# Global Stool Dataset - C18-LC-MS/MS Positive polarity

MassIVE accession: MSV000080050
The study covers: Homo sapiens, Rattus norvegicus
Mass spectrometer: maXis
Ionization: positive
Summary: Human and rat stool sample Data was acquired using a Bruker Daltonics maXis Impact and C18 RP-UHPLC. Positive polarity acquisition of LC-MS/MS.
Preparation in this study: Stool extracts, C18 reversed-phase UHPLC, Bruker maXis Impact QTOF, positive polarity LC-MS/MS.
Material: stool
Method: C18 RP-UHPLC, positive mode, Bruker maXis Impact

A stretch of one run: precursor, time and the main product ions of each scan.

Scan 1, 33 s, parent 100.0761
m/z: 100.0760 60.4911 76.1891 69.0798 93.6826 60.2410
INTENSITY: 100 13 12 8 7 5

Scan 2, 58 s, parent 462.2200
m/z: 203.0675 260.0880 157.0605 188.0695 143.1181 171.1121 146.0599 240.1358 205.0953 166.0852 175.0738 345.1758 130.0483 185.0521 181.0656 173.0918 197.1277 158.0757
INTENSITY: 100 87 71 67 66 58 48 45 36 33 33 28 28 27 27 26 25 24

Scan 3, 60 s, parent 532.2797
m/z: 159.0913 204.1332 532.2853 231.0954 390.2141 129.1027 201.0874 188.0709 147.1127 205.0990 205.1357 173.0912 153.0988 269.1280 186.1235 116.0711 373.1833 189.0755
INTENSITY: 100 59 57 52 31 30 29 23 21 20 20 19 18 16 15 14 14 13

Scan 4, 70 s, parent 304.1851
m/z: 188.0700 146.0597 144.0794 205.0943 139.0210 189.0715 118.0641 167.0148 233.1486 170.0603 129.1014 160.0750 159.0916 132.0821 187.1427 110.0594 169.1337 143.0709
INTENSITY: 100 70 25 15 14 14 14 13 13 11 10 9 9 9 7 7 6 6

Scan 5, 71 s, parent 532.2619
m/z: 231.0971 188.0706 201.1246 314.1360 173.0953 183.1148 204.1349 201.0831 174.0994 284.1598 232.1054 159.0908 217.1198 163.0366 173.1295 383.1400 129.1024 153.1028
INTENSITY: 100 24 21 20 16 15 15 13 13 13 13 12 12 11 11 10 10 10

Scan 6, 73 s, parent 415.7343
m/z: 129.1025 185.1646 185.0922 215.1382 173.1306 312.1973 238.1192 284.1231 188.0717 173.0907 213.1624 167.0811 371.1475 244.1632 245.1284 256.1262 229.1157 219.1309
INTENSITY: 100 88 58 40 37 34 33 33 33 32 32 28 28 27 27 26 25 24

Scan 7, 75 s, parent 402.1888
m/z: 110.0704 136.0757 266.1241 123.0451 248.1171 188.0676 209.0999 130.0864 201.0874 165.0527 157.1334 181.1064 182.0813 201.1230 138.0594 244.1670 302.1233 159.0757
INTENSITY: 100 43 42 37 29 28 26 25 25 22 21 21 20 20 19 19 19 19

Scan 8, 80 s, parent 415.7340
m/z: 129.1019 185.1641 185.0912 284.1217 213.1582 244.1286 157.0970 110.0714 226.1179 141.1008 215.1375 209.0910 201.1252 248.1592 266.1419 238.1188 371.1533 169.0986
INTENSITY: 100 89 64 57 51 46 40 34 33 28 28 25 22 20 20 19 17 17

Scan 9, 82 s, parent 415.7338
m/z: 185.1639 129.1008 157.0973 244.1272 213.1590 284.1231 185.0915 248.1588 226.1187 141.1031 266.1424 209.0967 215.1388 169.0948 201.1189 171.1114 173.1266 212.1406
INTENSITY: 100 79 51 46 43 42 41 31 30 29 28 24 21 21 20 19 18 17

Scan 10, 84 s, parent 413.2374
m/z: 185.1638 129.1025 171.1120 244.1281 284.1217 185.0903 213.1590 215.1383 256.1276 248.1627 312.1896 157.0958 226.1183 167.0802 345.1729 363.1892 266.1440 238.1195
INTENSITY: 100 80 76 75 62 57 56 52 36 35 32 32 31 30 30 27 24 23

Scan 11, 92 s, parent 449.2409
m/z: 110.0703 129.1001 223.1541 181.1062 120.0800 141.1015 178.1322 102.0557 209.1028 251.1463 139.0476 213.0851 288.1789 166.0619 247.1266 159.0782 206.0521 230.1156
INTENSITY: 100 74 64 61 47 42 41 35 34 33 33 33 33 31 31 29 28 27

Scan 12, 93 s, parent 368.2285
m/z: 110.0707 269.1588 166.0602 237.1366 220.1093 251.1479 120.0794 143.0795 322.1246 163.0880 183.1121 136.0752 142.0497 165.0504 293.1809 153.0332 199.1068 111.0760
INTENSITY: 100 48 42 31 20 20 19 19 19 18 17 17 17 17 17 16 16 16

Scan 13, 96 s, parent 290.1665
m/z: 110.0712 280.1385 136.0850 209.1036 192.0763 262.1284 187.1080 111.0729 236.1516 181.1083 146.0595 281.1434 223.1529 147.0424 166.0579 157.1081 178.1340 188.0728
INTENSITY: 100 36 27 26 23 19 14 12 12 11 9 9 8 8 8 7 7 7

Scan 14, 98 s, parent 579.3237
m/z: 280.1403 281.1423 393.2226 110.0722 223.1571 365.2233 264.1178 215.1360 209.0975 185.0900 394.2184 138.0657 262.1258 246.1596 120.0808 263.1389 300.1962 287.0630
INTENSITY: 100 44 27 19 17 17 15 14 13 12 12 12 12 12 11 10 10 10

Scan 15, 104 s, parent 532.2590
m/z: 231.0968 232.1003 332.1462 314.1374 110.0711 183.1110 220.1073 284.1594 187.1068 153.1016 201.1196 107.0491 130.0501 204.1252 327.1424 173.0965 147.0416 171.1140
INTENSITY: 100 14 13 12 9 9 8 8 7 7 7 6 5 5 5 5 5 5

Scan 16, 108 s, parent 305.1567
m/z: 305.1564 244.9924 120.0803 221.0075 260.1812 202.9802 199.0762 129.0986 166.0865 139.0417 149.0692 212.9736 121.0792 201.9837 188.0766 121.0625 192.1153 176.1354
INTENSITY: 100 27 19 13 13 12 11 11 11 10 10 10 9 9 8 8 8 7

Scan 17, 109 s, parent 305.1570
m/z: 305.1568 120.0800 107.0487 202.9812 136.0750 166.0834 116.0709 184.0442 142.0614 129.1017 113.0626 203.9840 108.0503 130.0610 220.9906 139.0487 257.0343 167.0917
INTENSITY: 100 21 17 15 12 11 11 11 10 10 10 10 10 10 10 10 9 9

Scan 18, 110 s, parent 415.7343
m/z: 129.1015 185.1641 284.1237 226.1183 157.0970 244.1293 185.0913 169.0969 141.1014 213.1586 248.1576 371.1548 238.1169 209.0908 412.2193 363.1856 256.1285 186.1675
INTENSITY: 100 88 59 55 53 51 47 33 27 24 24 23 23 22 21 18 17 14

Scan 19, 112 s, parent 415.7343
m/z: 185.1640 129.1017 157.0967 244.1276 185.0923 226.1179 213.1591 248.1598 284.1232 141.1016 169.0967 231.1310 371.1564 238.1176 345.1750 209.0906 412.2146 167.0804
INTENSITY: 100 84 59 47 43 40 33 31 30 29 23 20 17 17 16 16 15 15

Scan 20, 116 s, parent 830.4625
m/z: 830.4616 531.2748 284.1227 371.1551 499.2484 412.2147 185.0915 618.3090 413.2166 256.1247 684.9897 226.1265 160.0336 565.3295 525.6931 812.4543 215.1381 516.0485
INTENSITY: 100 45 25 24 24 20 19 18 16 16 16 15 13 13 13 12 12 12

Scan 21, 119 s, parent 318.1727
m/z: 110.0715 237.1335 166.0602 164.1162 220.1062 223.1547 130.0858 251.1483 173.1251 129.1029 238.1324 167.0811 209.1025 258.1437 199.1099 147.1123 290.1627 171.1468
INTENSITY: 100 80 67 31 30 27 26 23 20 19 19 19 19 17 16 13 13 12

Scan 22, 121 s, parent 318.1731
m/z: 110.0712 166.0596 237.1333 220.1072 129.1020 223.1532 258.1448 251.1520 209.1395 290.1583 173.1281 199.1073 130.0860 227.1002 178.1338 231.0956 164.1194 171.1478
INTENSITY: 100 72 66 47 29 28 27 21 19 19 17 16 16 15 14 11 11 10

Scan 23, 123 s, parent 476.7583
m/z: 110.0714 237.1341 166.0604 220.1103 251.1493 227.1027 258.1445 223.1545 209.1401 276.1513 129.1027 130.0859 164.1178 350.2221 290.1604 199.1080 147.1125 352.1990
INTENSITY: 100 75 56 54 40 36 35 35 28 27 26 26 26 24 24 23 21 20

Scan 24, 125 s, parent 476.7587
m/z: 166.0606 237.1344 110.0709 220.1069 258.1435 251.1489 227.1031 356.1442 209.1408 427.2238 199.1062 276.1562 223.1553 290.1591 129.1009 352.1985 147.1133 171.1112
INTENSITY: 100 97 91 79 70 61 56 52 49 49 48 42 39 39 38 32 31 27

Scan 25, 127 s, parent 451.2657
m/z: 209.1029 192.0755 110.0709 230.1154 181.1096 164.1155 209.1373 213.0852 423.1925 136.0841 308.1690 166.0601 177.0560 182.1157 184.1169 138.0655 144.1015 181.0591
INTENSITY: 100 40 36 29 23 23 20 19 18 17 15 15 14 13 13 12 12 12

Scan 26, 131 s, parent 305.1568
m/z: 305.1571 188.0690 146.0600 244.1677 189.0721 177.0522 100.0790 159.0941 239.1188 130.0881 120.0794 123.0440 144.1014 147.1140 130.0646 173.1289 202.9803 187.1453
INTENSITY: 100 11 7 7 5 4 4 4 3 3 3 3 3 3 3 3 3 3

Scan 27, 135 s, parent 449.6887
m/z: 209.1025 192.0757 110.0711 181.1080 166.0612 230.1117 209.1377 237.1363 136.0842 308.1703 213.0854 423.1953 210.1044 247.1212 238.1370 352.1618 245.1834 151.0803
INTENSITY: 100 26 22 22 19 16 14 13 12 11 11 9 9 7 7 7 7 6

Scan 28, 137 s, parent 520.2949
m/z: 270.1440 189.0866 171.0757 288.1538 161.0920 143.0814 136.0753 233.1491 234.1220 185.1662 209.1376 167.0806 213.1589 144.0822 256.1336 242.1476 197.1287 201.0898
INTENSITY: 100 54 51 48 29 27 25 25 22 20 20 20 19 18 16 16 16 15

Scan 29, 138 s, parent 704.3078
m/z: 231.0962 456.2062 383.1565 232.1004 355.1624 229.0819 286.1370 406.2372 171.0771 411.1908 332.1456 298.1357 284.1562 373.1702 343.1249 240.1333 201.1235 211.0695
INTENSITY: 100 24 17 16 14 13 12 11 11 11 10 10 9 9 9 9 8 8

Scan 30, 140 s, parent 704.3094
m/z: 231.0972 456.2106 286.1377 332.1410 229.0829 383.1544 326.0996 457.2134 343.1243 411.1881 171.0756 211.0683 232.1013 355.1584 429.2101 474.2184 439.1881 704.3138
INTENSITY: 100 23 18 18 15 14 14 14 13 13 12 12 11 11 10 9 9 9
